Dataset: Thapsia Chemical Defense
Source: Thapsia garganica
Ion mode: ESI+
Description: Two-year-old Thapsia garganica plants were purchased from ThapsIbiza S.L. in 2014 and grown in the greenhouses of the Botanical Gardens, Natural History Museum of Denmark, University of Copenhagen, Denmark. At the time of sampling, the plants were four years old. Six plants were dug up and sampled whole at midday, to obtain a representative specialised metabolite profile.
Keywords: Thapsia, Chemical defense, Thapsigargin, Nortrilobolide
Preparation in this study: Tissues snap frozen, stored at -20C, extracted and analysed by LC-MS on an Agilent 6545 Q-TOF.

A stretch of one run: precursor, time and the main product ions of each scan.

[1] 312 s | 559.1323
TALL [40-100%]: [531.3146	559.1318]
MEDIUM [10-40%]: [97.1001	207.0298	209.0274	231.0991]
SHORT [0-10%]: [40.9594	81.0677	231.1204	231.1938	285.0571	437.2265	556.3484]

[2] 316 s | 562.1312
TALL [40-100%]: [166.0939	187.0207	562.1304]
MEDIUM [10-40%]: [149.1312	288.0624	373.7305]
SHORT [0-10%]: [166.1609	187.1297	285.2077	295.6843	349.7619	516.3258	558.8035	559.4417	559.5007]

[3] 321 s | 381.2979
TALL [40-100%]: [248.8536	340.3570]
MEDIUM [10-40%]: [336.6537]
SHORT [0-10%]: [211.1510	248.9180]

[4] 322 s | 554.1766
TALL [40-100%]: [355.0707	371.1003]
MEDIUM [10-40%]: [223.0635	266.9990	281.0518	297.0813]
SHORT [0-10%]: [73.0463	207.0334	299.2855	341.0186	356.0681	429.0872	445.1172	466.3294]

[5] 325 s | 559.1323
TALL [40-100%]: [57.0680	265.1048]
MEDIUM [10-40%]: [233.9393	507.6068	559.1375]
SHORT [0-10%]: [233.9642]

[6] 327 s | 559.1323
TALL [40-100%]: [192.0835]
MEDIUM [10-40%]: [45.0340	277.1420	331.1852	387.2120	387.2312]
SHORT [0-10%]: [192.1537	501.3206]

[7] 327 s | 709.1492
TALL [40-100%]: [709.1500]
SHORT [0-10%]: [134.9821	185.0766	284.1841	358.0676	431.2423	447.2841	575.5001	596.4698	597.4889	665.8741]

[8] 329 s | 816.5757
TALL [40-100%]: [816.5754]
MEDIUM [10-40%]: [184.0730	798.5623]
SHORT [0-10%]: [254.1555	262.3094	716.4841	780.5495	781.0369	782.5682	794.5249	799.5686]

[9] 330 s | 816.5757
TALL [40-100%]: [184.0731	816.5756]
MEDIUM [10-40%]: [782.5676	798.5671]
SHORT [0-10%]: [686.4355]

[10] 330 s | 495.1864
TALL [40-100%]: [495.1877]
SHORT [0-10%]: [60.0421	89.0621	181.1577	243.1332	284.1401	285.1878	285.2256	333.3102	451.2832	492.3462	492.4300]

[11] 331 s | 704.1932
TALL [40-100%]: [281.0517	355.0705	371.1019	429.0884]
MEDIUM [10-40%]: [223.0624	224.1360	297.0811	299.0625	356.0681	445.1194	575.5020	616.3923]
SHORT [0-10%]: [73.0456	87.0450	102.0904	123.1205	147.0660	209.0075	223.9595	270.1472	282.0446	296.1550	333.1707	341.0211	355.1572	357.1702	373.3977	430.0890	499.2854	504.2715	532.3334	574.4891	575.3847	576.3558	598.3717	686.4668]

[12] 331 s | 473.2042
TALL [40-100%]: [307.1573]
MEDIUM [10-40%]: [281.0511]
SHORT [0-10%]: [149.0447	223.0642	233.1388	297.0827	307.2219	308.1624]

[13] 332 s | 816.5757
TALL [40-100%]: [816.5753]
MEDIUM [10-40%]: [184.0744	798.5623]
SHORT [0-10%]: [166.0992	466.3327	699.4392	782.5703	798.6484	799.2149	799.5609	813.2602]

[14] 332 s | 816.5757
TALL [40-100%]: [184.0730	816.5747]
MEDIUM [10-40%]: [782.5679	798.5635]
SHORT [0-10%]: [184.1448	780.5506	799.5693]

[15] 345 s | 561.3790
TALL [40-100%]: [249.1084]
MEDIUM [10-40%]: [214.1596	249.1444	473.2730]
SHORT [0-10%]: [243.9203	305.3713	458.1594	515.3196	558.1257]

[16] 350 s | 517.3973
TALL [40-100%]: [517.3957]
MEDIUM [10-40%]: [122.0690	499.3793]
SHORT [0-10%]: [55.0530	122.0934	186.2196	374.3056	374.3555	432.4261	500.3921	500.4919	514.9913	515.1337]

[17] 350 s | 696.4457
TALL [40-100%]: [384.1778	696.4421]
MEDIUM [10-40%]: [313.2729]
SHORT [0-10%]: [60.0437	68.0582	71.0862	83.0838	101.0710	131.0873	186.2210	340.1878	384.2800	385.1858	440.2029	576.5017]

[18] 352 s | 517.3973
TALL [40-100%]: [517.3946]
SHORT [0-10%]: [161.0556	163.1124	223.0930	317.2043	357.1649	361.2054	400.2583	403.3185	403.3614	437.9489	470.3307	483.2030	485.2940	514.3309	514.7788]

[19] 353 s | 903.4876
TALL [40-100%]: [399.1770	903.4831]
SHORT [0-10%]: [122.1037	209.1175	356.2283	398.1068	433.2215	650.4944	875.5195]

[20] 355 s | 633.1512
TALL [40-100%]: [633.1508]
MEDIUM [10-40%]: [73.0460	313.1382	450.2331]
SHORT [0-10%]: [73.0895	125.0949	150.1336	191.0075	209.1291	210.1071	211.0343	269.0016	281.0516	295.1435	313.2348	353.0760	450.2774]

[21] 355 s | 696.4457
TALL [40-100%]: [696.4446]
MEDIUM [10-40%]: [384.1773]
SHORT [0-10%]: [186.2209	186.9253	241.0621	340.2706	384.4011	386.1667	587.4651	598.4885	599.4978	601.1475	661.4640]

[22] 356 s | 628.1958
TALL [40-100%]: [73.0466	266.9991	281.0519]
MEDIUM [10-40%]: [147.0645	207.0324	223.0635	341.0190	355.0711]
SHORT [0-10%]: [45.0145	73.0889	149.0445	208.0329	265.0229	267.9989]

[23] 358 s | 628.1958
TALL [40-100%]: [73.0464	266.9992	281.0515]
MEDIUM [10-40%]: [207.0322	223.0632	341.0182	355.0703]
SHORT [0-10%]: [147.0650	149.0446	268.0000	324.9868]

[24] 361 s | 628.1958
TALL [40-100%]: [223.0623	355.0699	371.1021]
MEDIUM [10-40%]: [266.9986	281.0517	297.0842	341.0179	429.0880	445.1180]
SHORT [0-10%]: [60.0438	73.0464	102.0903	147.0642	207.0321	298.0864	356.0697	372.0998	503.1093	577.1212]

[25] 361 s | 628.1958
TALL [40-100%]: [73.0468	207.0320	266.9984	281.0519]
MEDIUM [10-40%]: [223.0645	341.0183	355.0695]
SHORT [0-10%]: [45.0148	45.0332	46.0640	74.0459	89.0621	137.9437	140.0689	147.0649	149.0449	280.9211	325.9851	339.0392]

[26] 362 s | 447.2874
TALL [40-100%]: [187.0364]
MEDIUM [10-40%]: [186.2206	447.2898]
SHORT [0-10%]: [60.0439	283.2349	343.0142]

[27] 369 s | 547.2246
TALL [40-100%]: [223.0630	307.1576	355.0704]
MEDIUM [10-40%]: [73.0459	193.0162	207.0318	233.1379	251.0952	253.0200	267.0352	281.0525	309.0817	371.1017]
SHORT [0-10%]: [115.0924	121.0072	137.0085	178.9986	208.0062	224.0672	235.0615	266.9976	268.0336	297.0856	308.1568	339.0407	341.0550	347.2850	356.0688	365.1432	381.1804	439.1666]

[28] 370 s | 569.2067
TALL [40-100%]: [59.0482	442.1817	569.2092]
MEDIUM [10-40%]: [184.0756	272.9877	275.1590	350.7621	449.5296]
SHORT [0-10%]: [59.0812	81.0674	209.0363	263.0551	263.2332	310.7332	350.7990	447.3797	531.2882	537.3510]

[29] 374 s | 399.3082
TALL [40-100%]: [83.0839	217.1033]
SHORT [0-10%]: [83.1148	169.3822]

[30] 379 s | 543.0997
TALL [40-100%]: [89.0589	209.0274	543.1044]
MEDIUM [10-40%]: [43.0700	231.1024]
SHORT [0-10%]: [165.2128	195.1179	209.0662	209.0953	209.1219	265.1146	541.3625]

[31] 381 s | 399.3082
TALL [40-100%]: [399.3076]
MEDIUM [10-40%]: [58.5460	349.6799]
SHORT [0-10%]: [147.4819	180.4082]

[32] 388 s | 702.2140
TALL [40-100%]: [355.0700	371.1016	429.0890	445.1194]
MEDIUM [10-40%]: [147.0661	223.0630	281.0507	297.0835	341.0178]
SHORT [0-10%]: [60.0440	73.0465	102.0894	149.0426	167.0537	221.0826	267.0003	356.0698	371.9426	372.1009	503.1078	519.1331]

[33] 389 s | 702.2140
TALL [40-100%]: [355.0703	371.1017	429.0892	445.1205]
MEDIUM [10-40%]: [223.0631	281.0521	297.0836	341.0175]
SHORT [0-10%]: [73.0462	167.0549	207.0321	266.9988	282.0505	446.1212]

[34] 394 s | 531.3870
TALL [40-100%]: [531.3899]
MEDIUM [10-40%]: [349.1864]
SHORT [0-10%]: [201.1340	409.0449	529.0942]

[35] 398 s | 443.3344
TALL [40-100%]: [125.0571	260.2184	443.3393]
MEDIUM [10-40%]: [441.2480]
SHORT [0-10%]: [260.2490]

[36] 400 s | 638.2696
TALL [40-100%]: [73.0464	193.0174	207.0324	223.0607	267.0011	281.0493]
MEDIUM [10-40%]: [179.0002	192.9970	252.9824	253.0177	265.0192	267.0327	307.1578	355.0664]
SHORT [0-10%]: [119.0821	149.0448	193.0861	223.2450	251.0932	267.0741	324.9886	355.9372	356.0677	368.1677]

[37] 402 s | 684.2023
TALL [40-100%]: [684.2046]
MEDIUM [10-40%]: [429.0895]
SHORT [0-10%]: [103.9818	147.0652	147.1002	281.0530	294.1482	341.0187	341.2088	355.0665	429.1537	429.7023	430.0860	430.1167	505.3994	507.4047	651.1443	679.6224	681.2163]

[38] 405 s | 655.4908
TALL [40-100%]: [655.4930]
MEDIUM [10-40%]: [135.1165	253.1059	319.2278	359.2497	375.2494	587.3905]
SHORT [0-10%]: [136.9897	243.9218	319.2823	344.2984	359.9117	399.2516	587.4666	587.5252	651.6837	652.2014]

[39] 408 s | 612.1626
TALL [40-100%]: [223.0640	281.0524	297.0837	355.0700	612.1592]
MEDIUM [10-40%]: [102.0905	187.2255	266.9992	299.0612	371.1055	373.0830	595.1321]
SHORT [0-10%]: [102.1153	103.9681	297.3403	298.1505	577.4854	595.0804	595.2919]

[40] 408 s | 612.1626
TALL [40-100%]: [223.0643	281.0525	355.0709]
MEDIUM [10-40%]: [73.0459	133.0830	177.1102	207.0341	267.0031	297.0833	612.1699]
SHORT [0-10%]: [240.1542	355.9651	356.0680	559.4768]
